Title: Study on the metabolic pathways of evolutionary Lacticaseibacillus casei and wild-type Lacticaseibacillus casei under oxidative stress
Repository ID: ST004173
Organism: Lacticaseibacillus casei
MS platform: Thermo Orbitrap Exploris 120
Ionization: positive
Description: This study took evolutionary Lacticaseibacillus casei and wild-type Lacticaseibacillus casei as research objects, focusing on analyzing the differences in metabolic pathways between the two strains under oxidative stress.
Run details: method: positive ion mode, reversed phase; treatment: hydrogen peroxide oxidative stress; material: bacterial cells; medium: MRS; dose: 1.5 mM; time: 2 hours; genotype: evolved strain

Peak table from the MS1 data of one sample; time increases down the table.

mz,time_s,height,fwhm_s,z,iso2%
90.0549,275,2.1e6,7,-,-
118.0862,275,8.6e6,5,-,-
943.5261,275,5.3e6,3,1,18
102.0338,276,1.9e6,5,-,-
100.5099,276,1.8e6,10,-,-
91.5046,277,4.7e6,3,-,-
90.5069,277,1.3e7,3,-,-
163.0389,277,7.0e6,3,1,-
88.0757,277,4.3e6,3,1,-
195.0650,277,2.4e6,3,1,-
255.0762,278,3.1e6,2,1,-
113.0169,278,3.3e6,1,-,-
118.0861,278,7.4e6,2,-,-
378.3212,278,6.9e6,3,1,3
99.5122,278,5.6e6,4,-,-
83.0604,278,3.4e6,10,-,-
232.1330,278,6.6e6,8,-,-
422.3473,278,3.5e6,2,1,-
88.0756,279,4.4e6,5,-,-
91.5046,279,5.6e6,3,-,-
81.5205,279,2.1e6,4,-,-
83.0603,279,3.7e6,1,-,-
90.0549,280,2.1e6,3,-,-
406.3525,280,2.8e6,2,1,-
362.3263,280,9.1e6,2,1,3
83.0603,280,3.6e6,5,1,-
113.0166,280,3.8e6,4,-,-
90.5068,281,1.4e7,3,-,-
131.5334,281,5.8e6,19,-,-
913.5150,281,2.1e6,2,1,14
101.0711,281,2.0e6,3,-,-
90.5069,282,1.3e7,2,-,-
288.2546,282,3.4e6,2,1,-
288.3106,282,2.0e6,3,1,-
288.3060,282,1.9e6,2,-,-
190.1225,282,7.4e6,2,1,-
272.2581,282,2.7e6,2,1,4
90.0549,283,1.9e6,2,-,-
118.0862,283,7.1e6,6,-,-
100.5099,284,2.2e6,12,-,-
90.0549,284,2.2e6,3,-,-
332.3156,285,3.8e6,2,1,-
199.1803,285,2.1e6,3,1,-
99.5121,285,5.8e6,3,-,-
83.0603,285,4.0e6,3,-,-
131.5334,285,6.9e6,2,-,-
149.0232,285,4.5e6,1,1,-
373.2736,285,2.9e6,2,1,-
112.5198,285,2.3e6,7,-,-
118.0862,286,6.9e6,2,-,-
91.5046,286,6.0e6,8,-,-
223.0963,286,5.9e6,2,1,-
83.0603,287,3.7e6,1,-,-
186.9809,287,2.7e6,75,-,-
238.1257,287,2.3e6,2,1,-
99.5121,287,5.5e6,4,-,-
228.1956,287,5.0e6,4,-,-
213.6346,287,1.9e6,2,2,-
101.0713,288,2.1e6,2,-,-
258.2789,288,2.2e6,2,1,-
332.3157,289,1.2e7,2,1,3
286.2738,289,3.0e6,3,1,-
89.5067,289,1.9e6,3,-,-
304.2845,289,1.2e7,2,1,2
112.5198,289,2.0e6,3,-,-
113.0166,290,4.2e6,5,-,-
385.3173,290,3.2e6,2,1,5
279.0932,290,2.8e6,3,1,-
100.5099,291,2.2e6,2,-,-
91.5046,292,6.0e6,6,-,-
286.2740,292,1.2e7,2,1,-
198.1851,292,8.2e6,2,1,-
258.2790,293,2.1e6,2,1,-
112.5198,293,1.9e6,2,-,-
100.5099,294,2.0e6,2,-,-
83.0604,294,2.6e6,2,-,-
302.2689,295,3.6e6,2,1,-
214.0895,295,9.6e6,2,1,5
111.5218,295,7.0e6,33,-,-
112.5198,295,1.9e6,1,-,-
197.0480,295,1.9e6,2,2,-
158.1539,296,6.9e6,2,1,-
91.5046,296,6.4e6,5,-,-
132.1019,296,4.0e6,154,-,-
225.1960,296,2.5e6,2,1,-
100.5099,296,2.2e6,1,-,-
113.0166,296,4.4e6,8,-,-
90.0549,296,2.0e6,8,-,-
279.2317,297,1.2e7,4,1,2
99.5122,297,5.6e6,15,-,-
357.2787,297,4.6e6,2,1,-
362.3264,297,2.5e6,2,1,-
100.5099,297,2.4e6,3,-,-
211.0865,298,4.9e6,2,1,-
346.3315,298,3.4e6,2,1,-
318.3002,298,1.0e7,2,1,2
297.2423,298,1.0e7,4,1,3
258.2790,298,2.4e6,2,1,-
83.0604,299,3.1e6,6,-,-
139.9878,299,2.2e6,35,-,-
100.5099,300,2.1e6,1,-,-
91.5046,301,5.9e6,1,-,-
131.5334,301,7.9e6,17,-,-
113.0166,301,4.2e6,2,-,-
112.5198,301,2.2e6,6,-,-
90.0549,302,1.9e6,2,-,-
112.5198,302,2.2e6,1,-,-
91.5046,303,6.5e6,4,-,-
111.5218,303,7.6e6,49,-,-
113.0166,303,4.8e6,1,-,-
360.3470,303,2.1e6,2,1,-
172.1695,303,4.9e6,2,1,-
184.9855,303,6.4e6,83,-,-
132.5312,303,3.6e6,72,-,-
83.0604,303,3.1e6,2,-,-
112.5198,303,2.5e6,2,-,-
295.2267,304,2.1e6,5,1,-
89.5071,304,2.1e6,2,-,-
313.2373,304,2.0e6,3,1,-
113.0166,304,4.6e6,1,-,-
277.2159,304,2.6e6,3,1,-
100.5099,304,2.2e6,3,-,-
415.2114,304,1.9e6,2,1,-
83.0604,305,3.2e6,5,-,-
99.5122,305,5.8e6,41,-,-
90.0549,306,2.0e6,5,-,-
360.3471,307,4.0e6,2,1,-
332.3158,307,5.6e6,2,1,-
284.9107,307,3.0e6,66,-,-
100.5099,307,2.3e6,6,-,-
91.5046,307,6.4e6,43,-,-
112.5199,307,2.3e6,6,-,-
304.2999,308,8.0e6,2,1,2
312.2533,309,2.2e6,6,1,-
314.3053,310,3.3e6,2,1,-
376.2594,311,1.3e7,2,1,3
398.2413,311,6.0e6,2,1,3
83.0604,311,2.7e6,2,-,-
387.1930,311,2.5e6,2,1,-
421.3172,311,9.0e6,2,1,4
139.9879,313,2.2e6,45,-,-
215.1575,313,2.5e6,2,1,-
83.0604,314,2.8e6,5,-,-
256.5823,314,2.1e6,2,2,-
112.5198,314,2.0e6,2,-,-
460.2693,314,1.4e7,3,1,5
437.1933,314,1.1e7,3,1,5
113.0166,314,4.6e6,43,-,-
846.4421,314,4.1e6,2,1,19
100.5099,314,2.2e6,4,-,-
279.2318,315,1.1e7,3,1,2
297.2423,315,8.8e6,5,1,2
330.3366,315,4.2e6,2,1,-
315.2530,315,2.6e6,2,1,-
227.1164,315,1.9e6,2,2,-
112.5197,315,2.1e6,1,-,-
346.3315,315,5.3e6,2,1,-
437.1933,320,8.2e6,2,1,4
846.4423,320,2.0e6,2,1,22
83.0604,320,2.8e6,4,-,-
330.3002,321,2.5e6,2,1,-
112.5199,321,2.2e6,30,-,-
241.1731,322,1.9e6,2,1,-
83.0604,322,2.5e6,60,-,-
533.3846,325,1.8e6,7,-,-
177.1273,326,2.3e6,2,1,-
357.2788,326,7.9e6,2,1,4
170.0964,326,5.4e6,2,1,-
553.3822,327,2.3e6,9,1,-
90.5069,329,1.4e7,3,-,-
281.2475,329,4.1e6,2,1,-
299.2581,330,7.4e6,2,1,-
228.1242,330,2.0e6,2,2,-
90.5069,330,1.3e7,2,-,-
440.4098,330,9.1e6,2,1,6
511.3715,330,1.9e6,7,1,-
531.3690,331,2.2e6,8,2,-
90.5069,332,1.3e7,6,-,-
306.2426,334,5.2e6,2,1,-
369.1824,334,3.9e6,2,1,-
386.2090,334,2.3e6,2,1,-
414.2402,334,2.0e6,2,1,-
384.3472,334,2.3e6,17,1,-
200.2008,335,1.0e7,2,1,-
253.1797,335,1.0e7,2,1,-
555.3977,341,2.3e6,7,2,-
912.6256,342,2.2e6,8,-,-
267.1719,343,4.5e6,3,1,-
533.3846,344,2.8e6,7,2,-
868.5994,344,2.6e6,7,1,16
828.6046,345,2.1e6,6,1,18
873.5547,345,1.9e6,7,1,19
539.3558,345,2.4e6,4,1,-
279.2318,346,9.9e6,4,1,2
534.4015,346,3.2e6,3,1,7
824.5731,346,2.6e6,7,1,18
446.3475,346,7.4e6,3,1,5
451.3030,346,7.1e6,3,1,5
407.2768,346,6.2e6,2,1,-
490.3739,346,5.9e6,3,1,6
402.3214,346,3.4e6,3,1,-
474.3792,346,2.9e6,3,1,-
430.3526,346,2.1e6,2,-,-
495.3292,346,4.6e6,4,1,-
511.3713,346,2.5e6,7,2,-
518.4051,346,2.2e6,2,1,-
517.3132,346,2.0e6,2,1,-
90.5069,347,9.1e6,1,-,-
829.5287,347,2.0e6,7,1,19
235.1692,347,8.1e6,2,1,-
513.8492,347,1.9e6,6,2,-
249.1848,348,3.9e6,2,1,-
90.0549,348,2.0e6,131,-,-
295.2267,348,2.3e6,9,1,-
784.5783,349,2.2e6,6,1,-
780.5466,349,1.9e6,7,-,-
312.2532,350,2.5e6,3,1,-
572.4368,351,2.4e6,2,1,-
101.0709,352,7.0e6,32,-,-
568.4571,352,5.2e6,2,1,10
528.4105,352,3.6e6,2,1,-
740.5553,352,2.0e6,6,1,-
484.3843,352,4.5e6,2,1,-
489.3394,352,1.9e6,2,1,-
440.3580,353,3.7e6,2,1,-
445.3134,353,2.6e6,2,1,-
916.6568,354,3.3e6,6,1,15
401.2873,354,2.7e6,2,1,-
110.0200,354,5.6e6,63,1,-
396.3319,354,3.0e6,2,1,-
284.2947,355,3.0e6,5,1,-
696.5259,355,2.5e6,6,-,-
101.0709,357,7.6e6,7,-,-
124.0869,357,5.7e6,31,-,-
872.6306,357,4.7e6,6,1,-
297.2423,357,3.9e6,3,1,-
877.5863,357,2.4e6,5,-,-
279.2318,357,3.7e6,3,1,-
652.4996,358,2.6e6,5,1,10
828.6045,359,6.6e6,5,1,16
833.5603,360,3.3e6,5,1,13
613.4290,360,2.3e6,4,-,-
608.4735,360,3.1e6,4,1,9
327.6321,361,2.2e6,1,2,-
229.5828,361,2.1e6,3,2,-
209.0695,361,5.2e6,2,2,-
784.5785,362,7.3e6,5,1,-
789.5342,362,3.4e6,6,1,16
564.4471,363,3.1e6,4,1,9
569.4025,363,2.8e6,5,1,-
525.3763,364,3.8e6,5,1,-
520.4209,364,3.3e6,4,1,-
326.1967,364,1.9e6,2,1,-
740.5535,365,6.4e6,5,1,10
481.3500,365,3.5e6,4,1,-
476.3942,365,2.2e6,5,1,-
745.5079,365,2.9e6,5,-,-
272.2583,365,4.0e6,4,1,-
701.4814,368,2.4e6,5,1,-
696.5259,368,5.0e6,5,1,10
265.2525,368,8.6e6,2,1,-
226.1589,368,6.0e6,2,1,-
324.2897,368,2.1e6,2,1,-
657.4550,370,1.9e6,4,1,-
652.4994,370,3.3e6,5,1,10
938.5810,373,1.9e6,10,1,-
916.5680,373,2.8e6,11,2,-
935.6013,373,2.8e6,11,2,-
608.4732,373,2.0e6,5,1,-
338.3416,374,9.6e6,7,1,-
892.0776,374,5.2e6,12,1,-
913.5886,374,3.9e6,12,1,-
895.0566,374,2.6e6,9,-,-
894.0527,375,4.2e6,11,2,-
938.0790,375,2.1e6,8,1,-
872.0399,375,5.3e6,13,2,-
804.0250,376,8.8e6,12,-,-
826.0382,376,8.3e6,12,2,-
869.5625,376,7.3e6,11,2,-
891.5754,376,5.1e6,11,1,-
848.5532,376,4.5e6,10,-,-
914.0906,376,4.0e6,11,-,-
916.0658,376,3.0e6,12,-,-
808.5152,376,2.0e6,10,2,-
849.0565,376,2.0e6,10,-,-
847.5493,377,8.8e6,12,2,-
850.0267,377,6.3e6,12,-,-
786.5016,377,2.1e6,12,-,-
825.5365,378,9.2e6,12,-,-
806.0006,378,8.2e6,12,-,-
828.5155,378,6.5e6,13,2,-
850.5286,378,6.1e6,12,2,-
795.0103,378,2.2e6,11,1,-
817.0238,378,2.0e6,11,2,-
839.0365,378,1.9e6,11,-,-
502.3159,378,4.7e6,2,1,-
720.4592,378,2.1e6,12,2,-
787.0049,378,1.9e6,11,2,-
485.2891,378,4.8e6,3,1,-
530.3471,379,4.0e6,2,1,-
806.5025,379,7.4e6,12,1,-
828.0138,379,7.2e6,12,-,-
805.0303,379,2.3e6,9,-,-
783.9876,379,8.4e6,13,2,-
740.4636,379,5.0e6,13,-,-
795.5134,379,2.4e6,11,-,-
781.5099,380,1.0e7,12,2,-
803.5231,380,1.0e7,12,1,8
759.4971,380,9.5e6,13,2,-
737.4841,380,7.8e6,13,-,-
772.9972,380,2.7e6,10,2,-
839.5409,380,2.0e6,10,2,-
761.9747,380,7.9e6,12,2,-
807.0045,380,4.0e6,12,-,-
808.4754,380,1.9e6,11,2,-
742.4739,380,2.5e6,12,2,-
764.4853,380,2.1e6,10,2,-
764.4468,380,1.9e6,12,-,-
299.2579,380,4.1e6,3,1,-
281.2473,380,2.3e6,2,1,-
782.5141,381,4.6e6,13,1,-
786.4613,381,2.1e6,10,1,-
876.5703,381,1.9e6,13,2,-
729.4729,381,1.8e6,9,-,-
739.9618,381,6.6e6,13,-,-
737.9860,381,6.0e6,13,-,-
717.9487,381,5.0e6,13,-,-
855.0593,381,2.3e6,14,1,-
715.9728,382,4.7e6,13,-,-
857.0347,382,2.4e6,13,-,-
284.2946,382,6.6e6,4,1,-
718.4500,382,4.2e6,12,-,-
695.9356,382,3.7e6,13,2,-
693.9597,382,3.5e6,13,-,-
738.4878,382,3.4e6,13,-,-
835.5235,382,2.2e6,14,-,-
750.9842,383,2.2e6,10,-,-
740.9658,383,3.0e6,12,-,-
715.4709,383,6.3e6,13,1,-
693.4571,383,5.0e6,12,-,-
760.5012,383,4.1e6,13,-,-
832.5445,383,3.2e6,14,2,-
835.0216,383,2.4e6,13,-,-
673.9225,384,2.5e6,11,2,-
857.5361,384,1.9e6,12,-,-
336.3259,384,1.1e7,3,1,-
854.5574,385,2.4e6,14,-,-
728.9713,385,1.9e6,11,-,-
789.0199,385,3.2e6,14,-,-
813.0085,385,2.7e6,13,2,-
688.5207,385,2.3e6,2,1,-
766.5047,385,4.4e6,13,1,-
671.4449,386,2.6e6,12,2,-
718.9526,386,2.0e6,13,2,-
644.4946,386,3.8e6,3,1,-
810.5312,387,3.3e6,14,-,-
790.9956,387,2.9e6,14,1,-
767.0070,387,3.0e6,13,-,-
747.4714,387,2.4e6,13,1,-
702.9435,387,2.1e6,12,1,-
600.4682,387,5.9e6,3,1,-
811.0332,387,2.7e6,15,-,-
605.4245,387,2.5e6,3,1,-
791.4970,387,2.5e6,12,-,-
788.5176,388,4.2e6,12,-,-
457.2866,388,3.4e6,4,1,-
768.9826,388,3.2e6,12,-,-
700.4657,388,2.4e6,12,-,-
502.3444,388,1.9e6,4,1,-
724.9567,388,2.4e6,12,2,-
556.4418,389,6.0e6,3,1,-
744.4923,389,3.2e6,13,2,-
561.3974,389,2.6e6,3,1,-
746.9698,389,2.5e6,13,1,-
769.4840,389,2.3e6,14,2,-
789.5217,389,1.9e6,11,-,-
512.4156,389,7.7e6,3,1,-
517.3711,390,3.7e6,3,1,-
722.4790,390,3.0e6,13,2,-
299.2579,390,8.0e6,6,1,-
468.3894,390,6.1e6,2,1,-
473.3448,390,3.7e6,3,1,-
342.2277,390,2.3e6,2,-,-
424.3631,391,5.1e6,3,1,-
429.3184,391,4.3e6,3,1,-
380.3369,391,3.7e6,3,1,-
385.2923,391,3.6e6,2,1,-
341.2661,391,2.3e6,2,1,-
363.3103,391,2.1e6,3,-,-
336.3108,391,2.0e6,2,-,-
842.6200,393,2.1e6,4,1,-
352.3209,393,3.9e6,3,1,-
642.4427,395,3.0e6,5,2,-
798.5936,395,2.1e6,4,-,-
88.0757,396,8.6e6,105,-,-
644.9199,396,2.2e6,4,2,-
683.6375,397,2.2e6,65,-,-
914.5965,397,2.5e6,10,2,-
936.6098,397,2.3e6,10,2,-
620.4292,398,5.1e6,4,2,-
